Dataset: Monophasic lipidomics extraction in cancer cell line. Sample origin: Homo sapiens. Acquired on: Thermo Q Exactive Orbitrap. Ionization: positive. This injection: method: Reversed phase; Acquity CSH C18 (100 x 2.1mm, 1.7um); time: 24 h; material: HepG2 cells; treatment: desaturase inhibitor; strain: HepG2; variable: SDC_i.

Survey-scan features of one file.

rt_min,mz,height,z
6.79,339.2888,4.0e5,-
6.79,1064.3957,3.9e5,1
6.79,363.2888,3.3e5,1
6.80,1184.3536,2.2e5,1
6.81,880.5838,3.9e6,1
6.81,816.5738,1.9e6,1
6.81,758.4964,1.4e6,1
6.81,821.5288,1.1e6,1
6.81,886.6520,8.5e5,1
6.81,799.5460,4.1e5,1
6.81,950.4518,4.0e5,1
6.81,1183.7307,3.3e5,1
6.81,1162.3712,3.0e5,1
6.81,900.6679,2.9e5,1
6.81,868.4483,2.3e5,1
6.81,860.6360,1.9e5,-
6.82,366.2640,2.2e6,-
6.82,852.4747,1.9e6,1
6.82,972.4334,8.8e5,1
6.82,847.4668,4.9e5,1
6.82,1042.4134,3.7e5,1
6.82,722.5306,2.6e5,-
6.82,714.5497,2.1e5,1
6.83,758.4704,8.7e5,1
6.83,686.4759,4.9e5,1
6.83,878.4301,3.5e5,1
6.84,776.5182,4.1e5,1
6.84,960.5912,4.1e5,1
6.84,874.4932,2.5e5,1
6.84,708.4809,2.2e5,1
6.86,594.4858,5.3e5,1
6.86,880.6326,2.9e5,1
6.86,886.5859,2.4e5,1
6.86,365.3198,5.1e5,1
6.86,911.5610,3.2e5,1
6.86,864.6028,3.2e5,1
6.87,699.5415,4.0e5,1
6.88,689.5593,2.7e6,1
6.88,748.5468,2.2e6,1
6.88,636.4592,6.5e5,1
6.88,790.5580,5.5e5,-
6.88,1155.7398,4.2e5,1
6.88,998.4496,3.4e5,1
6.88,795.5134,3.1e5,-
6.88,797.5154,2.9e5,1
6.90,878.4936,8.4e5,1
6.90,508.4720,7.2e5,1
6.90,490.4611,5.2e5,1
6.90,595.5767,3.8e5,1
6.90,1154.7491,3.0e5,-
6.90,750.5031,2.7e5,1
6.90,919.4708,2.4e5,-
6.90,1115.4139,1.9e5,-
6.90,1121.4292,1.9e5,1
6.91,726.5032,3.0e6,1
6.91,903.4957,1.8e6,1
6.91,897.4864,1.1e6,1
6.91,784.5133,8.3e5,1
6.91,1001.4721,6.5e5,1
6.91,1023.4537,6.3e5,1
6.91,872.4788,6.0e5,-
6.91,1197.5121,5.7e5,-
6.91,742.4777,5.3e5,-
6.91,1197.2933,5.0e5,-
6.91,946.6365,4.8e5,1
6.91,1093.4327,3.4e5,1
6.91,550.4906,3.3e5,-
6.91,796.5139,3.1e5,-
6.91,1197.8465,3.0e5,-
6.91,265.1435,2.8e5,-
6.91,823.5316,2.7e5,-
6.91,1068.4291,2.1e5,-
6.91,779.5386,2.1e5,-
6.91,1191.4086,2.0e5,1
6.91,970.4539,2.0e5,1
6.92,856.5083,3.0e6,-
6.92,1197.1813,6.4e5,-
6.92,791.6265,4.7e5,1
6.92,1197.6241,4.7e5,-
6.92,705.0087,3.4e5,1
6.92,704.0206,2.8e5,-
6.92,654.5298,2.7e5,1
6.92,805.6419,2.4e5,1
6.93,672.5409,2.0e6,1
6.93,826.5430,1.3e6,1
6.93,759.6438,3.5e5,1
6.93,724.4887,3.3e5,1
6.93,1197.0689,2.8e5,3
6.93,806.5326,2.4e5,1
6.93,976.4674,2.1e5,-
6.93,534.4153,2.0e5,-
6.94,842.5668,7.0e5,1
6.94,1197.9577,2.4e5,-
6.96,812.5206,1.6e6,1
6.96,784.4838,1.2e6,1
6.96,549.4874,7.9e5,-
6.96,380.2797,6.8e5,-
6.96,904.4495,2.6e5,1
6.96,764.5549,2.4e5,-
6.97,712.4900,2.7e6,1
6.97,716.5212,1.8e6,1
6.97,774.5651,5.9e5,1
6.97,531.4075,2.3e5,-
6.97,1152.7314,2.0e5,1
6.98,828.5505,2.4e5,-
6.98,394.3530,2.0e5,-
6.99,1027.4901,6.5e5,1
6.99,411.3617,5.3e5,1
6.99,798.5632,4.1e5,1
6.99,972.6521,3.9e5,1
6.99,393.3508,3.8e5,-
6.99,914.5742,3.3e5,1
7.00,885.5476,4.8e6,1
7.00,929.5119,1.7e6,1
7.00,808.5736,1.5e6,-
7.00,923.5024,1.0e6,1
7.00,1049.4717,7.3e5,1
7.02,1138.7538,3.1e6,1
7.02,662.4754,2.9e6,1
7.02,750.5612,3.8e5,-
7.02,1119.4504,3.7e5,1
7.02,1165.7653,3.6e5,1
7.02,840.5736,3.3e5,1
7.02,684.4580,3.2e5,1
7.02,1180.7942,2.2e5,-
7.02,945.4847,2.0e5,1
7.03,736.5469,4.4e5,1
7.03,738.5317,3.3e5,1
7.03,817.6418,3.2e5,1
7.03,826.5930,2.8e5,1
7.03,1062.4176,2.5e5,1
7.03,730.0065,2.3e5,1
7.04,752.5182,3.6e6,1
7.04,711.5406,2.2e6,1
7.04,928.5896,1.7e6,1
7.04,850.4959,1.5e6,1
7.04,768.4952,4.5e5,-
7.04,731.0525,3.9e5,1
7.04,843.5973,3.8e5,1
7.04,651.5344,3.5e5,1
7.04,506.4929,3.0e5,1
7.04,1090.4134,2.6e5,1
7.04,911.5639,2.5e5,1
7.04,690.0311,2.4e5,1
7.04,788.5879,2.2e5,1
7.04,743.4827,2.2e5,-
7.05,750.5054,6.2e5,1
7.05,933.5450,5.7e5,1
7.05,873.4842,3.9e5,-
7.05,944.5937,3.1e5,1
7.05,864.6398,2.2e5,1
7.05,838.5370,2.1e5,1
7.06,806.4933,2.6e6,1
7.06,828.4750,7.7e5,1
7.06,948.4342,2.9e5,1
7.07,857.5143,2.5e6,1
7.07,576.5064,1.1e6,-
7.07,721.5850,1.0e6,1
7.07,662.5113,3.4e5,1
7.07,822.4680,2.8e5,1
7.07,926.4536,2.0e5,-
7.08,852.5585,5.0e6,1
7.08,880.4996,2.4e5,-
7.08,977.4718,2.1e5,1
7.09,742.5367,5.6e6,1
7.09,698.5564,4.7e5,1
7.10,854.4304,2.3e5,1
7.10,484.4722,5.5e5,1
7.12,747.5997,1.2e6,1
7.12,882.5986,7.1e5,1
7.12,848.6061,6.6e5,1
7.12,881.5856,4.8e5,-
7.12,906.5998,4.1e5,1
7.12,898.4192,3.8e5,1
7.12,870.5876,2.6e5,-
7.12,727.5736,2.4e5,1
7.12,891.4969,2.1e5,-
7.14,756.4793,3.7e6,1
7.14,864.5584,2.5e6,1
7.14,822.5271,1.4e6,1
7.14,726.5044,1.1e6,-
7.14,722.4963,9.3e5,1
7.14,778.4592,8.6e5,1
7.14,869.5139,8.2e5,1
7.14,812.4803,8.1e5,1
7.14,587.5033,7.6e5,1
7.14,750.5629,6.0e5,1
7.14,847.5313,4.9e5,1
7.14,772.4517,3.4e5,1
7.14,876.4395,3.4e5,1
7.14,834.4657,2.6e5,-
7.14,844.5091,2.5e5,-
7.14,846.4630,2.4e5,1
7.14,772.5471,2.4e5,1
7.15,689.4954,2.6e6,1
7.15,914.5743,1.9e6,1
7.15,832.5097,1.8e6,1
7.15,764.5433,8.6e5,1
7.15,710.4724,7.2e5,-
7.15,919.5296,5.1e5,1
